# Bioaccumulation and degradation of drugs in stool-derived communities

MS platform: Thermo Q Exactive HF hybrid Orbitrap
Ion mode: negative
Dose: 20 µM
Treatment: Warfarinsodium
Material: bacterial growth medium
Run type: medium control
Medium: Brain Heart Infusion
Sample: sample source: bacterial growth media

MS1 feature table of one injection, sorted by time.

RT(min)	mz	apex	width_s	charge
0.34	187.941	9.1e5	1	-
0.34	144.923	8.8e5	5	-
0.34	299.919	8.3e5	1	1
0.34	387.115	5.0e5	9	1
0.34	232.931	4.1e5	1	1
0.34	146.965	3.7e5	1	-
0.34	362.876	3.3e5	1	1
0.34	218.929	3.2e5	1	-
0.34	129.936	2.6e5	3	-
0.34	150.941	2.5e5	1	-
0.34	221.903	2.4e5	1	-
0.34	229.937	2.1e5	1	-
0.34	116.920	1.7e5	3	-
0.34	140.912	1.5e5	1	-
0.34	207.931	1.5e5	1	-
0.34	144.943	1.4e5	3	-
0.34	228.070	1.4e5	3	-
0.34	233.930	1.4e5	1	-
0.34	257.035	4.1e5	2	-
0.34	258.916	3.3e5	3	-
0.34	231.033	2.9e5	2	-
0.34	282.959	2.9e5	3	-
0.34	180.899	2.8e5	3	-
0.34	240.911	2.6e5	3	-
0.34	188.933	2.3e5	3	-
0.34	140.985	1.8e5	3	-
0.34	215.033	1.7e5	3	-
0.34	102.956	1.4e5	3	-
0.34	197.963	1.4e5	2	-
0.34	336.859	1.3e5	3	-
0.34	277.021	1.2e5	2	-
0.35	217.017	1.5e6	2	-
0.35	203.002	6.2e5	2	1
0.35	135.970	2.7e5	3	-
0.35	235.926	2.3e5	3	-
0.35	180.973	1.6e5	3	-
0.35	326.904	1.3e5	3	-
0.36	188.986	2.2e5	2	-
0.37	220.147	2.7e5	2	-
0.37	158.082	1.4e5	3	-
0.38	313.108	8.6e5	2	1
0.38	233.154	3.6e5	4	-
0.38	180.030	3.0e5	2	-
0.38	176.997	1.9e5	3	-
0.38	291.007	1.7e5	3	-
0.39	547.016	5.7e5	2	-
0.39	393.278	4.8e5	2	-
0.40	306.089	1.5e6	2	-
0.40	637.184	1.0e6	2	-
0.40	161.024	9.2e5	2	-
0.40	187.040	8.8e5	2	-
0.40	263.071	7.9e5	2	-
0.40	264.079	7.2e5	2	-
0.40	453.028	5.9e5	2	-
0.40	119.034	3.6e5	15	-
0.41	196.007	3.4e5	2	-
0.41	337.029	3.0e5	3	-
0.41	225.061	2.6e5	11	-
0.41	321.018	1.9e5	4	-
0.41	256.134	1.0e6	2	-
0.41	242.118	6.1e5	1	-
0.41	333.018	3.3e5	3	-
0.41	319.039	2.4e5	3	-
0.41	128.959	2.2e5	7	-
0.41	101.933	1.8e5	11	-
0.42	180.066	9.6e5	2	-
0.42	223.020	9.5e5	1	-
0.42	135.044	6.9e5	1	-
0.42	313.177	6.7e5	2	-
0.42	205.029	6.1e5	1	-
0.42	273.017	5.7e5	4	-
0.42	198.150	5.4e5	1	-
0.42	259.001	4.5e5	3	-
0.42	255.026	4.4e5	2	-
0.42	184.134	3.9e5	1	-
0.42	305.023	3.5e5	2	-
0.42	226.995	3.4e5	3	-
0.42	239.015	3.3e5	2	-
0.42	207.008	2.8e5	4	-
0.42	483.103	2.6e5	2	-
0.42	219.008	2.5e5	2	-
0.42	130.992	2.4e5	5	-
0.43	144.991	1.4e6	2	-
0.43	149.024	1.3e6	2	-
0.43	459.280	1.2e6	2	-
0.43	174.055	1.2e6	2	-
0.43	186.040	1.1e6	1	-
0.43	164.035	1.1e6	2	-
0.43	277.184	1.1e6	2	-
0.43	176.997	9.9e5	1	-
0.43	209.004	9.2e5	2	-
0.43	428.186	8.8e5	1	-
0.43	153.022	8.5e5	2	-
0.43	79.956	8.4e5	2	-
0.43	191.019	8.3e5	3	-
0.43	241.010	8.2e5	2	-
0.43	249.153	8.2e5	1	-
0.43	226.018	8.0e5	1	-
0.43	153.019	8.0e5	1	-
0.43	159.007	7.9e5	2	-
